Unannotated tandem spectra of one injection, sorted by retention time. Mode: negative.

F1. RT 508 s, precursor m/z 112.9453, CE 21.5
picco 68.9942: 100

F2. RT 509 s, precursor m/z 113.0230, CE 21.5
picco 68.9942: 100

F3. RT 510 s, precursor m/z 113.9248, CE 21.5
picco 68.9942: 73
picco 69.9975: 63
picco 97.9298: 7
picco 113.9248: 100

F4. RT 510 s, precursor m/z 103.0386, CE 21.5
picco 57.0331: 100
picco 70.8862: 88
picco 99.9237: 20
picco 100.9247: 69
picco 103.0387: 55

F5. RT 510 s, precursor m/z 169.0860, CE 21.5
picco 71.0489: 6
picco 78.9941: 5
picco 125.0958: 100
picco 141.0503: 5
picco 169.0862: 30

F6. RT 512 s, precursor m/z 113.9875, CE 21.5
picco 68.9942: 100
picco 69.9975: 95
picco 70.8890: 17
picco 97.9297: 16
picco 113.9874: 24

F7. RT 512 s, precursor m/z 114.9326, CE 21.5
picco 68.9942: 24
picco 97.9298: 10
picco 99.9242: 68
picco 114.9326: 100

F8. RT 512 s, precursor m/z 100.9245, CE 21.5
picco 99.9242: 40
picco 100.9245: 43
picco 100.9321: 100
picco 101.0228: 1

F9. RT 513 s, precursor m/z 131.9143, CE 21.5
picco 68.9730: 45
picco 99.9242: 12
picco 100.9320: 4
picco 115.9192: 100

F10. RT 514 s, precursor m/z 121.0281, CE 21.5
picco 64.4428: 2
picco 70.8151: 12
picco 83.3398: 2
picco 94.0283: 2
picco 113.8062: 2
picco 121.0281: 100

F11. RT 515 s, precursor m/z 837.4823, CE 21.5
picco 77.9385: 2
picco 88.1043: 2
picco 93.0512: 3
picco 93.0563: 5
picco 110.8524: 3
picco 115.9271: 3
picco 437.1555: 3
picco 837.4833: 100

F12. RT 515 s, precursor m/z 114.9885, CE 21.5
picco 68.9941: 26
picco 70.8837: 14
picco 97.9299: 13
picco 99.9242: 100

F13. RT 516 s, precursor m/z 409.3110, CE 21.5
picco 56.0193: 1
picco 56.9078: 1
picco 59.0796: 1
picco 280.1270: 1
picco 308.0899: 1
picco 371.1220: 1
picco 409.3107: 100

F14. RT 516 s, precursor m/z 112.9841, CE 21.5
picco 68.9942: 100
picco 112.9841: 11

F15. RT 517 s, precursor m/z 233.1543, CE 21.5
picco 60.8533: 1
picco 70.1896: 16
picco 71.7329: 2
picco 83.0486: 2
picco 134.5645: 2
picco 172.2096: 2
picco 233.1542: 100

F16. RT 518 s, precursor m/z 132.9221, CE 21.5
picco 69.0771: 9
picco 100.9321: 6
picco 115.9193: 100
picco 116.9194: 5
picco 132.9221: 20

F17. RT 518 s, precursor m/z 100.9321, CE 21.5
picco 99.9243: 38
picco 100.9245: 46
picco 100.9321: 100
picco 100.9704: 1
picco 101.0227: 1

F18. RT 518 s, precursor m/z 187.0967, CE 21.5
picco 97.9297: 6
picco 98.9374: 6
picco 99.9242: 7
picco 113.9245: 7
picco 115.9196: 5
picco 125.0958: 41
picco 142.8972: 7
picco 143.8974: 9
picco 158.8920: 15
picco 159.8927: 16
picco 187.0968: 100

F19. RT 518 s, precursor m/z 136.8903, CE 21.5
picco 93.0332: 12
picco 136.8904: 100

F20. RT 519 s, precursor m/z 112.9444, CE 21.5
picco 68.9942: 100

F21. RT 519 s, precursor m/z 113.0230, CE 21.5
picco 68.9942: 100

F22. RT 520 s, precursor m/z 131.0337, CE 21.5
picco 85.0644: 21
picco 87.0437: 31
picco 99.9244: 76
picco 104.9022: 12
picco 109.8912: 12
picco 113.9247: 100
picco 126.0936: 12
picco 131.0332: 17

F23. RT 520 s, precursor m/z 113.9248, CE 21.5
picco 68.9942: 72
picco 69.9976: 58
picco 97.9298: 9
picco 113.9248: 100

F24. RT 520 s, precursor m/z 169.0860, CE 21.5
picco 71.0462: 25
picco 125.0594: 11
picco 125.0959: 100
picco 169.0857: 27

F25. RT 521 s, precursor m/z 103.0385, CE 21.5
picco 57.0331: 100
picco 59.0488: 22
picco 100.9245: 79
picco 103.0386: 41

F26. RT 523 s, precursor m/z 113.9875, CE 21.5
picco 68.9942: 100
picco 69.9976: 83
picco 70.8883: 17
picco 97.9299: 14
picco 113.9875: 17

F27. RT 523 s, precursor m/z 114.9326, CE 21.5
picco 68.9942: 31
picco 97.9299: 7
picco 99.9242: 68
picco 114.9326: 100

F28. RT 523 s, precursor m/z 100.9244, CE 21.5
picco 53.9235: 2
picco 100.9245: 100

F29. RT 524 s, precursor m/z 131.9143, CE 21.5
picco 99.9243: 15
picco 100.9321: 6
picco 115.9193: 100

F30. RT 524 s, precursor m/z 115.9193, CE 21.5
picco 70.7779: 2
picco 99.9243: 10
picco 115.9193: 100

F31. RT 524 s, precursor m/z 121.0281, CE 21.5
picco 51.3951: 2
picco 55.5961: 2
picco 60.3809: 2
picco 69.5591: 2
picco 71.1915: 5
picco 71.1954: 6
picco 87.1514: 2
picco 97.5377: 2
picco 103.0820: 2
picco 107.4865: 2
picco 121.0281: 100

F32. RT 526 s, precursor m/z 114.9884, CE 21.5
picco 68.9942: 29
picco 97.9298: 9
picco 99.9242: 100

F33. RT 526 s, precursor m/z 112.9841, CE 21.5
picco 68.9942: 100
picco 69.3502: 5
picco 112.9841: 11

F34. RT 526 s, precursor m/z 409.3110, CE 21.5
picco 409.1972: 1
picco 409.3108: 100
picco 409.4010: 1
picco 409.4236: 1

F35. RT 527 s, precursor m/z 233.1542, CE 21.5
picco 70.0114: 6
picco 70.0156: 12
picco 75.9752: 2
picco 83.0485: 2
picco 96.9806: 1
picco 223.0171: 2
picco 233.1543: 100

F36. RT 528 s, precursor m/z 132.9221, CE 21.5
picco 69.0751: 15
picco 100.9321: 7
picco 115.9193: 100
picco 116.9195: 5
picco 132.9221: 23

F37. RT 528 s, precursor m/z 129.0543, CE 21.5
picco 68.2082: 20
picco 68.9827: 18
picco 70.8177: 100
picco 76.8351: 19
picco 86.4411: 22
picco 99.9244: 26
picco 112.6552: 22

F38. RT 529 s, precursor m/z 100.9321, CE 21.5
picco 99.9243: 35
picco 100.8987: 1
picco 100.9245: 43
picco 100.9321: 100

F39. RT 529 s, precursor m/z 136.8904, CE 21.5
picco 58.6738: 4
picco 61.5662: 4
picco 68.3509: 5
picco 71.1918: 18
picco 71.1957: 13
picco 80.2305: 5
picco 92.3046: 4
picco 93.0329: 9
picco 136.8905: 100

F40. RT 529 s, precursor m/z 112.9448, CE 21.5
picco 68.9942: 100

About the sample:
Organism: Solanum lycopersicum
MS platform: Thermo Q Exactive Plus Orbitrap
Material: roots
Method: C30 reversed phase, negative mode
Strain: Moneymaker
Extract: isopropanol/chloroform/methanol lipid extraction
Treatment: hypoxia (48 h waterlogging)
Sample: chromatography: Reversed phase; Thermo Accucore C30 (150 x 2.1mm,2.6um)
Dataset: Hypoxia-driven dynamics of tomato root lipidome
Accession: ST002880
